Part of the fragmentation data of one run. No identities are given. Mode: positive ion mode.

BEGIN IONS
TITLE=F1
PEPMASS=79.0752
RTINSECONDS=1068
61.0108 35
62.0186 8
62.9901 4
63.9978 100
END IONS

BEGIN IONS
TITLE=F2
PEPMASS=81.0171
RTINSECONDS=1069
63.0066 22
64.0144 5
64.9858 2
65.9937 59
79.0543 3
81.0171 100
END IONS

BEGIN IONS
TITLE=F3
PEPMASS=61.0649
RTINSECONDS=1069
61.0109 47
61.0399 12
61.0650 100
END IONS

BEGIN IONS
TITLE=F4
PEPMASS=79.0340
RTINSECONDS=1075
61.0108 35
62.0186 9
62.9901 4
63.9978 100
END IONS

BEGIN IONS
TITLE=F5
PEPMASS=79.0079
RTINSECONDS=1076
61.0108 35
62.0186 8
62.9901 3
63.9979 100
END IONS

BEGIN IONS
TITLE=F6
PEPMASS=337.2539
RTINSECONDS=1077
95.0857 2
107.0857 1
109.1014 2
119.0857 1
121.1014 1
123.0805 2
123.1171 1
133.1014 1
135.1172 2
137.0962 1
175.1483 1
181.0841 1
245.1535 2
277.1785 2
291.1766 1
305.1743 1
319.1714 2
337.2545 100
END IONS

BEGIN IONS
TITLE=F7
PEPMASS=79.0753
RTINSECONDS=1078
61.0108 35
62.0186 9
62.9901 4
63.9978 100
END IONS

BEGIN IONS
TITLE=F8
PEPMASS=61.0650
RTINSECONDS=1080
61.0109 47
61.0399 12
61.0650 100
END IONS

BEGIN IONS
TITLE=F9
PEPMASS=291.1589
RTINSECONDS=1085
69.0336 16
81.0701 14
95.0856 21
105.0699 14
107.0855 16
109.1013 22
121.1013 24
123.1169 15
135.1169 15
157.1012 23
185.1326 21
213.1276 27
231.1378 16
241.1219 16
245.1903 19
259.1679 15
273.1850 31
291.1569 100
END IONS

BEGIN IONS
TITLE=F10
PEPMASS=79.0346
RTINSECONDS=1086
61.0108 35
62.0186 9
62.9901 3
63.9979 100
END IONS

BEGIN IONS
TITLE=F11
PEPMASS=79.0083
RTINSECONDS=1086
61.0108 35
62.0186 9
62.9901 4
63.9978 100
END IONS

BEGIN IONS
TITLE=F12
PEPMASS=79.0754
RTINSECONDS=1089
61.0108 34
62.0186 8
62.9901 4
63.9978 100
END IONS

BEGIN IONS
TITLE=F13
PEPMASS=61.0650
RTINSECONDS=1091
61.0109 42
61.0399 11
61.0650 100
END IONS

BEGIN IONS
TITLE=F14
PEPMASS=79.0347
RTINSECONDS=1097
61.0108 35
62.0187 9
62.9901 4
63.9979 100
END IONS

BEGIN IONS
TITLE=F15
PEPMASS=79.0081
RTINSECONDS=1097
61.0108 34
62.0187 9
62.9901 3
63.9979 100
END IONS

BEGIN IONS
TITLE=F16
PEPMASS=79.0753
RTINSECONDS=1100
61.0108 34
62.0187 8
62.9901 3
63.9979 100
END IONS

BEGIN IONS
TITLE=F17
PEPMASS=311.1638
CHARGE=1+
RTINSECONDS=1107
57.0701 44
67.0543 39
69.0700 41
81.0700 67
83.0856 29
95.0856 80
107.0857 31
109.1013 62
121.1013 46
123.1169 31
135.1170 43
153.1274 46
191.1433 40
219.1379 36
276.2038 30
279.2319 40
294.2147 61
311.1625 100
END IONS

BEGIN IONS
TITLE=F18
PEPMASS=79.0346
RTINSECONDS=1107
61.0108 34
62.0187 9
62.9901 3
63.9979 100
END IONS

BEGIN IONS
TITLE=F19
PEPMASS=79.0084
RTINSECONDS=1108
61.0108 35
62.0186 9
62.9901 4
63.9978 100
END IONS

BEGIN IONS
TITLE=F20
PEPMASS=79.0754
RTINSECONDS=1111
61.0108 35
62.0186 9
62.9901 4
63.9979 100
END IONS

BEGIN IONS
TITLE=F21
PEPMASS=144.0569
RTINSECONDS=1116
116.0576 4
116.0621 7
128.0622 11
129.0655 100
142.0734 5
144.0572 80
END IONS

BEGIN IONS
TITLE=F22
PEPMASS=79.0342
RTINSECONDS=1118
61.0108 35
62.0187 8
62.9901 4
63.9979 100
END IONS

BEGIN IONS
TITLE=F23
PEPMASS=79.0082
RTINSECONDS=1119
61.0108 35
62.0187 8
62.9901 4
63.9979 100
END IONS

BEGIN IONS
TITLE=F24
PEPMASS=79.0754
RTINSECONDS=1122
61.0108 34
62.0186 8
62.9901 4
63.9979 100
END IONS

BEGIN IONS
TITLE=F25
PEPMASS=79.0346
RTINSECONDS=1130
61.0108 34
62.0186 8
62.9901 4
63.9979 100
END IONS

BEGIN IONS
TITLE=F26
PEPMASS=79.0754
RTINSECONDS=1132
61.0108 34
62.0187 9
62.9901 4
63.9979 100
END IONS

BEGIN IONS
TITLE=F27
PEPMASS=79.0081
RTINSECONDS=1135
61.0108 35
62.0186 8
62.9901 4
63.9978 100
END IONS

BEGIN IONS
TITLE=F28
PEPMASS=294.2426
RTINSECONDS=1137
57.0702 46
69.0700 33
71.0857 36
81.0700 35
93.0700 29
95.0857 28
99.0806 34
107.0857 30
109.1013 28
121.1013 31
123.0805 28
125.0962 40
133.1013 31
135.1169 46
151.1119 34
179.1432 74
277.2163 100
294.2413 83
END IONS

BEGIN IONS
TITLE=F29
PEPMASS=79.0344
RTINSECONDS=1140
61.0108 35
62.0186 8
62.9901 3
63.9979 100
END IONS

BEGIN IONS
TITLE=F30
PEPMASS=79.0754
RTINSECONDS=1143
61.0108 34
62.0187 9
62.9901 4
63.9979 100
END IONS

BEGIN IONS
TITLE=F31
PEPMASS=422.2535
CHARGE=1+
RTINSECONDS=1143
63.9726 26
89.0597 30
135.9139 29
180.0633 66
267.1381 31
277.1228 46
281.1535 65
308.2953 35
324.3620 49
336.2154 35
341.1758 100
END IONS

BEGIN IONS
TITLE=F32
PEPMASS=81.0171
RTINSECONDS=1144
63.0066 21
64.0144 5
64.9858 2
65.9937 59
79.0543 3
81.0171 100
END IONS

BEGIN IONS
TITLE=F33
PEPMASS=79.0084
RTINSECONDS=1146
61.0108 34
62.0187 8
62.9901 4
63.9979 100
END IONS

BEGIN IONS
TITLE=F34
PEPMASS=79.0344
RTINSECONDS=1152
61.0108 36
62.0186 8
62.9901 4
63.9979 100
END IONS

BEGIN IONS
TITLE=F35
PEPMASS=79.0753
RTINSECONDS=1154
61.0108 34
62.0186 8
62.9901 4
63.9979 100
END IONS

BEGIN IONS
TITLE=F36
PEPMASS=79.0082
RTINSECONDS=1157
61.0108 34
62.0186 8
62.9901 4
63.9978 100
END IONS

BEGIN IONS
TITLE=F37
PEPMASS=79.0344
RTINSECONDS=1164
61.0108 34
62.0187 8
62.9901 4
63.9979 100
END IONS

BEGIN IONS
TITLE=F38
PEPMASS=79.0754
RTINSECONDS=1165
61.0108 35
62.0186 9
62.9901 4
63.9979 100
END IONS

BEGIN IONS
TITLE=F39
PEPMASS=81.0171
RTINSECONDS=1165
63.0066 22
64.0144 5
64.9858 2
65.9937 59
79.0543 2
81.0171 100
END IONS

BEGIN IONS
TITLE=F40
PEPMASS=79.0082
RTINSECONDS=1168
61.0108 35
62.0186 8
62.9901 4
63.9979 100
END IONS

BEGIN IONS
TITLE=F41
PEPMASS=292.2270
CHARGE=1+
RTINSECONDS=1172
57.0701 32
81.0698 10
93.0700 8
95.0491 9
107.0858 12
109.1012 10
126.0914 9
127.1119 18
131.0854 8
145.1012 8
149.0963 47
163.1119 20
165.1274 10
177.1277 14
179.1432 43
247.2057 20
275.2007 49
292.2249 100
END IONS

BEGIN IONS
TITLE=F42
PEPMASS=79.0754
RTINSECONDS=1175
61.0108 35
62.0187 9
62.9901 4
63.9979 100
END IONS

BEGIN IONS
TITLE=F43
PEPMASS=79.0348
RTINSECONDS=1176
61.0109 34
62.0187 8
62.9901 4
63.9979 100
END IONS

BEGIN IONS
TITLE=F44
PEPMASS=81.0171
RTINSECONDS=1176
63.0066 21
64.0144 5
64.9859 2
65.9937 59
79.0543 2
81.0171 100
END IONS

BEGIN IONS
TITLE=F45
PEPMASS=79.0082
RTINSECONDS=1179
61.0108 35
62.0186 8
62.9901 4
63.9979 100
END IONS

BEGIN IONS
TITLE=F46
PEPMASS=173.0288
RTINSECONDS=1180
116.9664 6
130.9821 10
144.9977 10
156.9978 6
159.0134 100
173.0291 26
END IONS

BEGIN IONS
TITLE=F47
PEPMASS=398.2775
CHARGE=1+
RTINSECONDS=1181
317.2587 3
339.2408 53
341.2563 7
366.2516 100
371.2669 5
398.2779 25
END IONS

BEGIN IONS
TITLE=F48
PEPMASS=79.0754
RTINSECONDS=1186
61.0108 34
62.0187 9
62.9901 4
63.9979 100
END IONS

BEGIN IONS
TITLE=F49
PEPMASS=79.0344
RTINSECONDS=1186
61.0109 34
62.0187 9
62.9901 4
63.9979 100
END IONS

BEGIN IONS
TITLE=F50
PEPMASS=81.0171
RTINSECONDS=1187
63.0067 22
64.0145 5
64.9859 2
65.9937 60
81.0172 100
END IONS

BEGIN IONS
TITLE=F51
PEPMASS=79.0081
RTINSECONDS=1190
61.0108 34
62.0187 8
62.9901 4
63.9979 100
END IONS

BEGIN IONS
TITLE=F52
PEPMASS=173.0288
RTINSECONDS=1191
116.9664 5
130.9821 8
144.9977 10
156.9977 6
159.0134 100
173.0291 30
END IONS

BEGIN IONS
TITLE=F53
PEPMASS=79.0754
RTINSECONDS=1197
61.0108 34
62.0186 8
62.9901 4
63.9978 100
END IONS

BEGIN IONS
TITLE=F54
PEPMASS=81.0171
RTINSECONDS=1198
63.0066 22
64.0145 5
64.9859 2
65.9937 61
81.0172 100
END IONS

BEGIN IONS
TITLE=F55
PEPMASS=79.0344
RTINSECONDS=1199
61.0108 35
62.0187 8
62.9901 4
63.9979 100
END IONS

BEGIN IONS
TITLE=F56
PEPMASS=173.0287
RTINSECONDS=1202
116.9663 4
130.9820 10
144.9977 10
155.0705 3
156.9977 5
159.0134 100
173.0291 28
END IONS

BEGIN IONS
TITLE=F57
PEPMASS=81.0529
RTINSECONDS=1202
63.0066 36
64.0145 8
64.9859 4
65.9937 100
81.0529 79
END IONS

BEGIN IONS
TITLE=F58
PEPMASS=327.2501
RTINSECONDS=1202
57.0701 1
178.9460 2
208.2120 1
327.2506 100
END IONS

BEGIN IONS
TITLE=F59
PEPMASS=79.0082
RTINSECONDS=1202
61.0108 35
62.0187 8
62.9901 4
63.9979 100
END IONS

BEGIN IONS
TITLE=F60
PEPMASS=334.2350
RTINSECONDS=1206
52.9337 1
70.0443 1
109.8728 1
178.9459 1
224.1264 1
253.1674 1
253.1819 1
258.1536 1
275.8471 1
308.7983 1
334.2354 100
END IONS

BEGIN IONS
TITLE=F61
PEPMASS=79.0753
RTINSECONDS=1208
61.0108 35
62.0186 8
62.9901 4
63.9978 100
END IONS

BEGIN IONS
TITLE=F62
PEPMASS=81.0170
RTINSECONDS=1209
63.0066 21
64.0144 5
64.9859 2
65.9937 59
81.0171 100
END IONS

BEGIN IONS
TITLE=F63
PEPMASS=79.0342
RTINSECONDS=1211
61.0108 35
62.0186 8
62.9901 3
63.9979 100
END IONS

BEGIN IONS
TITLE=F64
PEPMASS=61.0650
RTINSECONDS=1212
61.0109 17
61.0399 6
61.0650 100
END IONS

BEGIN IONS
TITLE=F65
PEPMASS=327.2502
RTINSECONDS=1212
178.9457 1
327.2505 100
END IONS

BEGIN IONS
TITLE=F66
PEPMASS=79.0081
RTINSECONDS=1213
61.0108 34
62.0186 8
62.9901 4
63.9979 100
END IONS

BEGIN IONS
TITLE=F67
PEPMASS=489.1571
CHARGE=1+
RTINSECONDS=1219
80.0352 3
80.9481 4
80.9515 3
90.9768 8
107.0539 3
119.8946 3
158.9639 4
183.8921 3
191.7975 3
197.2028 3
388.1293 3
473.2042 3
489.1574 100
END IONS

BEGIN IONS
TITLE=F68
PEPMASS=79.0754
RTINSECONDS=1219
61.0108 35
62.0186 8
62.9901 4
63.9978 100
END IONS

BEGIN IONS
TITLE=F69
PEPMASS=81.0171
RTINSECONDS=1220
63.0066 21
64.0145 5
64.9859 2
65.9937 59
81.0171 100
END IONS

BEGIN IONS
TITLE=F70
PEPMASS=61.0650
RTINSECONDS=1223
61.0109 13
61.0399 5
61.0650 100
61.0873 1
END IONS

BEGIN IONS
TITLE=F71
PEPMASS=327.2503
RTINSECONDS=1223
57.0702 2
127.1117 1
178.9455 1
327.2505 100
END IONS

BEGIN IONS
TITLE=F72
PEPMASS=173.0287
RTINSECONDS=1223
116.9663 5
130.9820 9
144.9977 10
156.9978 6
159.0133 100
173.0290 29
END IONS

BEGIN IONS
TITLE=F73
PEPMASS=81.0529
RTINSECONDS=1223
63.0066 34
64.0145 8
64.9859 3
65.9937 100
81.0529 85
END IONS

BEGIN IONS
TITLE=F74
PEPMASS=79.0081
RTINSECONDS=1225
61.0108 35
62.0186 8
62.9901 4
63.9978 100
END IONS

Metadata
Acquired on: Q Exactive HF
Extract: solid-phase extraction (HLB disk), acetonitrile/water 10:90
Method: LC-HRMS Q Exactive HF, positive mode
Material: river surface water
Setting: river, Luxembourg monitoring
Dataset: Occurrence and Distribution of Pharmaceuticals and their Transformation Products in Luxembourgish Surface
